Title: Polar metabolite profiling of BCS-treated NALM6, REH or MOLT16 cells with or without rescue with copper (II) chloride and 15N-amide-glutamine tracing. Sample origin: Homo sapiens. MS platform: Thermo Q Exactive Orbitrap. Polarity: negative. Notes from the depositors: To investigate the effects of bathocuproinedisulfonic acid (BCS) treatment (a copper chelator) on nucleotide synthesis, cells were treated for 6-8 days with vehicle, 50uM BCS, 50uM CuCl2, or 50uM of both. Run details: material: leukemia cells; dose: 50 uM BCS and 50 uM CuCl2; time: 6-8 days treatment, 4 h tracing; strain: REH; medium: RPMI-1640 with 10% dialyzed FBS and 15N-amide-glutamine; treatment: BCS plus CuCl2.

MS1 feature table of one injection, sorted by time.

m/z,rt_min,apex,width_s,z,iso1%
110.993,8.11,2.6e6,7,-,-
189.022,8.11,2.5e6,6,-,-
181.993,8.11,2.4e6,6,-,-
171.031,8.11,2.3e6,4,-,-
247.063,8.11,2.0e6,3,-,-
151.983,8.11,1.8e6,6,-,-
275.021,8.11,1.7e6,3,-,-
165.998,8.11,1.6e6,6,-,-
200.018,8.11,1.3e6,6,-,-
124.000,8.11,1.1e6,7,-,-
261.981,8.11,1.1e6,3,1,7
228.013,8.11,1.1e6,3,1,6
213.992,8.11,9.7e5,4,-,-
290.057,8.11,8.5e5,3,-,-
232.974,8.11,8.3e5,5,-,-
175.026,8.11,7.8e5,7,-,-
199.011,8.11,7.6e5,6,-,-
227.006,8.11,6.6e5,3,-,-
205.987,8.11,6.6e5,6,-,-
135.988,8.11,6.2e5,4,-,-
168.985,8.11,6.1e5,7,-,-
167.006,8.11,5.8e5,7,-,-
233.982,8.11,5.6e5,6,-,-
242.982,8.11,5.5e5,3,-,-
258.979,8.11,5.2e5,4,-,-
193.009,8.11,5.1e5,13,-,-
154.964,8.11,4.1e5,4,-,-
233.048,8.11,3.9e5,3,-,-
141.021,8.11,3.9e5,6,-,-
111.022,8.11,3.5e5,7,-,-
217.987,8.11,3.5e5,6,-,-
107.993,8.11,3.4e5,7,-,-
245.982,8.11,3.3e5,5,-,-
185.970,8.11,2.9e5,7,-,-
164.990,8.11,2.9e5,7,-,-
216.979,8.11,2.8e5,4,-,-
245.015,8.11,2.5e5,4,-,-
113.026,8.11,2.2e5,7,-,-
228.979,8.11,2.1e5,5,-,-
244.974,8.11,2.0e5,6,-,-
182.010,8.13,2.5e6,9,1,6
373.070,8.13,1.7e6,3,1,12
362.042,8.13,1.7e6,3,-,-
355.053,8.13,1.7e6,3,-,-
206.032,8.13,1.5e6,12,-,-
365.084,8.13,1.3e6,3,-,-
111.010,8.13,1.1e6,10,-,-
128.037,8.13,1.1e6,9,-,-
378.049,8.13,9.6e5,3,-,-
162.042,8.13,8.1e5,9,-,-
362.054,8.13,7.8e5,3,-,-
382.966,8.13,7.2e5,3,-,-
143.000,8.13,7.2e5,6,-,-
367.069,8.13,7.1e5,3,-,-
212.076,8.13,6.5e5,6,-,-
320.063,8.13,6.3e5,3,-,-
338.062,8.13,6.2e5,3,-,-
255.234,8.13,5.8e5,3,1,17
118.016,8.13,5.5e5,9,-,-
161.011,8.13,5.2e5,15,-,-
119.037,8.13,4.9e5,6,-,-
376.051,8.13,4.4e5,3,-,-
402.992,8.13,3.9e5,3,-,-
178.993,8.13,3.9e5,12,-,-
85.030,8.13,3.8e5,10,-,-
151.998,8.13,3.7e5,6,-,-
287.052,8.13,3.7e5,3,-,-
393.080,8.13,3.7e5,3,-,-
249.062,8.13,3.6e5,3,-,-
98.025,8.13,3.6e5,12,-,-
372.074,8.13,3.6e5,3,-,-
259.046,8.13,3.5e5,3,-,-
152.037,8.13,3.4e5,6,-,-
121.031,8.13,3.3e5,6,-,-
83.014,8.13,3.2e5,9,-,-
128.001,8.13,3.2e5,7,-,-
157.125,8.13,3.2e5,6,-,-
127.005,8.13,3.2e5,6,-,-
185.988,8.13,3.1e5,7,-,-
283.264,8.13,3.1e5,3,-,-
136.042,8.13,3.0e5,6,-,-
243.051,8.13,2.9e5,4,-,-
168.014,8.13,2.9e5,6,-,-
122.026,8.13,2.9e5,7,-,-
163.017,8.13,2.8e5,6,-,-
166.016,8.13,2.8e5,6,-,-
102.020,8.13,2.8e5,10,-,-
395.173,8.13,2.7e5,8,-,-
118.053,8.13,2.6e5,6,-,-
148.995,8.13,2.5e5,7,-,-
159.031,8.13,2.5e5,7,-,-
262.057,8.13,2.4e5,3,-,-
165.021,8.13,2.3e5,6,-,-
302.052,8.13,2.3e5,3,-,-
370.064,8.13,2.2e5,4,-,-
292.068,8.13,2.2e5,3,-,-
121.042,8.13,2.0e5,6,-,-
126.021,8.13,2.0e5,9,-,-
160.027,8.13,2.0e5,7,-,-
234.063,8.13,1.7e5,3,-,-
257.031,8.13,1.7e5,4,-,-
275.973,8.13,1.6e5,13,-,-
105.020,8.16,2.7e6,19,-,-
80.965,8.16,1.3e6,16,-,-
165.030,8.16,1.2e6,10,-,-
86.025,8.16,5.4e5,18,-,-
83.025,8.16,4.5e5,16,-,-
110.026,8.16,4.1e5,12,-,-
129.032,8.16,3.7e5,16,-,-
112.990,8.16,3.6e5,10,-,-
88.988,8.16,3.3e5,15,-,-
96.960,8.16,2.8e5,16,-,-
172.027,8.16,2.6e5,10,-,-
100.041,8.16,2.5e5,12,-,-
96.970,8.16,2.0e5,12,-,-
81.046,8.16,1.7e5,10,-,-
96.978,8.16,1.7e5,10,-,-
410.960,8.18,4.6e5,7,-,-
245.972,8.18,3.6e5,11,-,-
322.981,8.18,2.1e5,4,1,24
213.983,8.18,9.0e5,10,-,-
291.053,8.20,2.2e6,9,1,15
277.038,8.20,1.5e6,4,-,-
381.049,8.20,1.5e6,4,-,-
382.966,8.20,1.4e6,4,-,-
365.084,8.20,1.2e6,9,-,-
367.069,8.20,1.2e6,4,-,-
362.042,8.20,1.1e6,4,-,-
365.054,8.20,1.0e6,4,-,-
249.043,8.20,9.3e5,4,-,-
446.991,8.20,8.5e5,4,-,-
353.009,8.20,8.4e5,9,-,-
373.070,8.20,7.7e5,4,-,-
362.054,8.20,6.3e5,5,-,-
293.069,8.20,6.1e5,11,-,-
378.049,8.20,5.7e5,4,-,-
290.057,8.20,5.5e5,9,-,-
477.070,8.20,4.9e5,9,-,-
305.033,8.20,4.6e5,4,-,-
345.075,8.20,3.6e5,7,-,-
276.041,8.20,3.2e5,4,-,-
402.992,8.20,3.2e5,4,-,-
346.079,8.20,2.9e5,13,-,-
364.058,8.20,2.8e5,6,-,-
375.086,8.20,2.3e5,10,-,-
246.062,8.20,2.3e5,7,-,-
266.999,8.20,1.8e5,4,-,-
248.047,8.20,1.7e5,6,-,-
364.991,8.23,2.7e6,4,-,-
362.994,8.23,1.3e6,7,-,-
275.014,8.23,1.0e6,4,-,-
303.975,8.23,9.7e5,4,-,-
380.065,8.23,6.0e5,5,-,-
274.001,8.23,5.8e5,6,1,13
362.085,8.23,4.0e5,4,-,-
394.758,8.23,3.5e5,4,-,-
277.944,8.23,3.2e5,9,-,-
321.986,8.23,3.2e5,7,-,-
269.040,8.23,2.2e5,5,-,-
366.987,8.23,2.0e5,9,-,-
427.941,8.23,2.0e5,10,-,-
277.996,8.23,1.8e5,9,-,-
275.980,8.23,1.1e6,3,-,-
273.977,8.23,9.8e5,3,-,-
99.009,8.26,1.5e6,9,-,-
247.027,8.26,9.9e5,4,-,-
231.032,8.26,7.3e5,4,-,-
275.021,8.26,6.0e5,4,-,-
247.063,8.26,5.0e5,4,-,-
246.030,8.26,1.9e5,3,-,-
586.993,8.28,4.3e5,9,-,-
395.179,8.28,2.3e5,6,-,-
394.924,8.28,1.8e5,7,-,-
313.024,8.30,2.0e6,8,1,9
382.966,8.30,1.5e6,6,1,16
353.054,8.30,1.3e6,15,-,-
426.938,8.30,1.2e6,4,-,-
487.041,8.30,1.1e6,5,1,14
262.062,8.30,9.7e5,6,-,-
323.008,8.30,8.8e5,4,-,-
418.996,8.30,7.8e5,7,1,14
335.022,8.30,7.3e5,8,-,-
338.078,8.30,7.2e5,6,-,-
339.064,8.30,6.6e5,6,-,-
459.046,8.30,6.2e5,5,-,-
558.998,8.30,5.9e5,6,-,-
335.061,8.30,5.6e5,9,-,-
335.065,8.30,4.8e5,8,-,-
515.035,8.30,4.7e5,10,1,28
351.012,8.30,4.6e5,14,1,22
371.029,8.30,4.5e5,10,-,-
380.987,8.30,4.5e5,14,-,-
349.015,8.30,4.4e5,12,-,-
343.034,8.30,4.4e5,9,-,-
352.058,8.30,4.0e5,10,-,-
391.002,8.30,4.0e5,6,-,-
295.013,8.30,4.0e5,7,-,-
322.002,8.30,3.3e5,10,-,-
349.058,8.30,2.9e5,6,-,-
351.003,8.30,2.4e5,12,-,-
